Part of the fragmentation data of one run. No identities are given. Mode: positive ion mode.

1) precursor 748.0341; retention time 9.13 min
VERY STRONG, above 50% of base peak | 102.067	103.076	124.081	133.087	146.096	161.118	186.125	190.121
STRONG, 15-50% | 115.076	144.078	164.092	168.109	177.115	409.267	438.290	447.297	467.308	496.329	563.379	621.417	679.468	737.500

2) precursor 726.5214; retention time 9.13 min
VERY STRONG, above 50% of base peak | 102.069	117.092	124.081	146.095	175.134
STRONG, 15-50% | 133.086	157.105	164.092	168.107	177.114	186.125	215.143	233.175	389.253	438.294	447.293	467.310	496.330	505.337	563.379	621.417	679.466

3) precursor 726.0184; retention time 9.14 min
VERY STRONG, above 50% of base peak | 102.068	117.093	124.081	146.095	168.108	175.134	177.113	563.379
STRONG, 15-50% | 164.098	186.122	190.122	233.176	380.247	389.252	438.289	447.298	467.309	496.334	505.337	525.353	621.419	679.463

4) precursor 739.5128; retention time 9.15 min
VERY STRONG, above 50% of base peak | 102.067	146.095	177.113
STRONG, 15-50% | 103.075	117.091	124.080	133.086	149.085	157.104	161.119	166.093	168.110	175.135	190.120	291.221	313.200	447.294	467.312	525.361	679.459	680.460	737.500

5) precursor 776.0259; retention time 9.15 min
VERY STRONG, above 50% of base peak | 102.069	117.091	124.082	133.086	146.096	168.108	177.113	190.121	193.112	438.286	737.501
STRONG, 15-50% | 89.060	166.090	175.134	186.125	188.105	212.135	389.255	409.268	447.298	467.303	773.024

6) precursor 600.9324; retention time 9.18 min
VERY STRONG, above 50% of base peak | 115.077	124.085	144.081	146.092	157.124	168.108	177.113
STRONG, 15-50% | 89.061	99.079	103.073	117.092	173.102	173.135	215.165	239.151	371.237	447.337	470.323	496.334	505.333	563.395	582.388

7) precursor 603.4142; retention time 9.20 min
VERY STRONG, above 50% of base peak | 603.415
MEDIUM, 4-15% | 124.081
WEAK, below 4% | 89.063	99.081	102.069	115.079	146.098	157.123	173.134	205.115	215.172	255.216	273.201	295.193	353.236	371.244	429.281	430.285	467.328	487.323	563.377	582.395

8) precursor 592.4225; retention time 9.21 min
VERY STRONG, above 50% of base peak | 157.124
STRONG, 15-50% | 99.083	115.077	117.092	124.083	215.167	295.196	353.235	371.245	527.363
MEDIUM, 4-15% | 110.074	158.126	168.112	173.122	177.113	311.318	313.203	411.281	429.285	487.334	543.367	545.375

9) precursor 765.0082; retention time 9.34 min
VERY STRONG, above 50% of base peak | 102.066	124.080	133.084	146.094	168.106	190.120
STRONG, 15-50% | 117.091	149.081	155.100	166.088	175.132	177.112	193.110	207.785	212.133	233.177	313.196	447.286	496.323	563.372	679.454	737.494

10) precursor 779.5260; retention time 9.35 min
VERY STRONG, above 50% of base peak | 779.523
STRONG, 15-50% | 102.066	115.075	117.090	124.080	133.086	146.093	168.106	175.132	177.111	190.117	233.173	409.264	409.761	438.280	777.000	777.257	777.496
MEDIUM, 4-15% | 131.086	164.094	505.330	621.414

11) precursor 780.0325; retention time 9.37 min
VERY STRONG, above 50% of base peak | 124.082	146.095	780.029
STRONG, 15-50% | 102.069	117.090	131.070	133.086	168.109	175.134	177.110	188.101	190.120	193.112	233.175	380.242	505.331	554.375	679.457	777.260	777.512	777.761	778.254

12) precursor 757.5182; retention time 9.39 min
VERY STRONG, above 50% of base peak | 757.518
STRONG, 15-50% | 102.068	117.092	124.081	146.094	168.107
MEDIUM, 4-15% | 80.054	133.088	175.134	177.114	186.123	188.104	190.121	207.790	212.134	233.173	389.250	467.308	496.330	505.336	563.376	621.417

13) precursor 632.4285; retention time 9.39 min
VERY STRONG, above 50% of base peak | 632.429
MEDIUM, 4-15% | 124.080	146.094	157.123	190.121
WEAK, below 4% | 102.068	117.093	133.086	144.077	149.090	166.090	168.108	177.113	199.124	212.135	233.175	313.205	525.355	554.878	563.373	583.410	611.910

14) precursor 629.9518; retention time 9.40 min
VERY STRONG, above 50% of base peak | 157.125	371.240
STRONG, 15-50% | 102.068	115.078	117.094	124.081	133.087	146.096	149.087	175.136	177.120	207.787	215.161	247.166	313.198	331.213	380.242	389.253	447.294	487.323	554.867	628.144

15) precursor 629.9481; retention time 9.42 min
VERY STRONG, above 50% of base peak | 99.080	102.069	157.123	215.164
STRONG, 15-50% | 89.060	115.074	117.090	124.083	133.088	146.093	158.123	168.108	175.134	177.118	190.120	197.115	237.139	353.232	371.238	505.329	525.343	621.422

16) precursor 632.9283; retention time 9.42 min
VERY STRONG, above 50% of base peak | 632.927
MEDIUM, 4-15% | 124.080	146.093
WEAK, below 4% | 99.080	102.067	115.075	133.088	157.125	168.108	190.119	193.113	210.113	215.163	309.198	371.241	389.238	411.264	429.278	447.286	487.329	603.412	611.400

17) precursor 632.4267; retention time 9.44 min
VERY STRONG, above 50% of base peak | 632.427
MEDIUM, 4-15% | 157.121
WEAK, below 4% | 89.060	99.080	102.068	115.075	124.079	133.088	146.094	149.085	168.106	172.098	190.120	210.113	212.139	313.198	353.227	371.239	447.285	487.316	611.401	611.908

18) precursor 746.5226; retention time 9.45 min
VERY STRONG, above 50% of base peak | 102.068	117.091	124.080	146.094	175.131	505.333
STRONG, 15-50% | 133.085	149.086	168.107	177.113	190.120	193.113	233.172	291.216	389.250	409.266	467.303	496.328	525.847	545.367	621.411	679.460

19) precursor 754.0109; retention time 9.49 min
VERY STRONG, above 50% of base peak | 102.068	124.081	146.095	168.106	190.120
STRONG, 15-50% | 117.091	133.086	175.133	177.112	193.110	210.116	212.131	233.177	409.267	438.287	447.295	467.311	505.333	563.376	621.415	679.454	737.505

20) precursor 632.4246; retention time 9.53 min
VERY STRONG, above 50% of base peak | 632.422
STRONG, 15-50% | 102.067	124.080	133.085	146.094	177.111
MEDIUM, 4-15% | 109.080	117.090	144.077	157.119	164.096	168.107	179.100	186.124	187.100	190.117	219.122	273.190	505.331	563.381	564.381	621.420

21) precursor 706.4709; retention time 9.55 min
VERY STRONG, above 50% of base peak | 102.066	124.080	146.093	168.106	190.121	621.417
STRONG, 15-50% | 133.087	175.131	177.113	186.121	193.109	351.221	380.245	389.250	438.280	447.292	467.304	505.334	554.366	563.375	679.458	706.474

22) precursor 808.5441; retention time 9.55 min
VERY STRONG, above 50% of base peak | 808.545
STRONG, 15-50% | 102.068	103.075	117.092	124.080	133.085	146.094	168.107	175.132	186.123	190.120	233.170	409.261	467.307	554.365	563.372	621.415	737.498
MEDIUM, 4-15% | 193.109	193.778	447.290	525.850

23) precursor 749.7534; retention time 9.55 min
VERY STRONG, above 50% of base peak | 117.091	124.081	133.085	146.094	168.106	177.112	190.119
STRONG, 15-50% | 102.067	149.086	193.111	212.130	233.177	380.241	389.250	467.302	496.328	505.329	554.368	563.377	621.413	679.458	737.493

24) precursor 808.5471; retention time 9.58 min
VERY STRONG, above 50% of base peak | 207.786	808.549
STRONG, 15-50% | 102.067	117.091	124.080	146.094	161.117	168.108	175.135	177.113	186.124	190.121	193.110	222.796	409.263	438.287	438.782	467.312	496.330	679.460	737.500	795.546

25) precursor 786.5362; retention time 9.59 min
VERY STRONG, above 50% of base peak | 786.535
STRONG, 15-50% | 102.067	117.091	124.080	146.094	175.131
MEDIUM, 4-15% | 80.055	115.076	133.086	168.106	186.122	190.119	197.783	233.173	313.198	351.227	371.241	409.267	429.286	438.285	467.306	621.420

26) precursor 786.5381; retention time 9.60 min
VERY STRONG, above 50% of base peak | 786.538
STRONG, 15-50% | 124.081	146.093
MEDIUM, 4-15% | 102.067	117.092	133.085	164.095	168.107	175.133	177.112	183.106	186.123	190.121	193.113	255.156	389.250	409.265	447.292	467.311	496.322	525.356	621.422

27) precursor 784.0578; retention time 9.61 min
VERY STRONG, above 50% of base peak | 117.091	124.079
STRONG, 15-50% | 102.066	133.087	146.094	168.108	175.134	177.114	186.124	190.120	207.788	212.131	233.175	409.265	438.292	447.292	467.304	554.369	563.373	621.420	622.414	679.466

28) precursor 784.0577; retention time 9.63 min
VERY STRONG, above 50% of base peak | 117.091	146.095	175.134	190.120
STRONG, 15-50% | 99.081	102.067	115.072	124.081	144.077	149.083	164.090	168.108	177.113	179.096	186.122	208.121	233.173	244.162	313.200	380.242	563.378	621.419

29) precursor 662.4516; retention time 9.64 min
VERY STRONG, above 50% of base peak | 662.453
MEDIUM, 4-15% | 102.065	115.075	117.090	124.081	133.085	146.094	157.124	166.088	168.110	186.123	190.121	212.132	371.238	389.249	429.277	438.282	447.292	467.308	496.328	545.358	554.864

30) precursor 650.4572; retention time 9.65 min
VERY STRONG, above 50% of base peak | 102.068	124.081	157.122
STRONG, 15-50% | 115.075	117.092	146.096	149.087	168.106	186.125	190.121	193.111	215.159	255.159	313.197	353.231	371.238	409.267	429.284	487.323	505.337	585.397	648.739

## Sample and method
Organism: Bacillus pumilus with Zea mays
Instrument: maXis
Preparation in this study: Rhizosphere extracted with 80% methanol; maXis QTOF, C18 column, positive mode, 5 µL injection.
This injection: method: C18 column, positive mode, maXis; material: maize rhizosphere; treatment: Bacillus pumilus inoculation; extract: 80% methanol
Dataset: 2015 10 05 BacilliInteractions
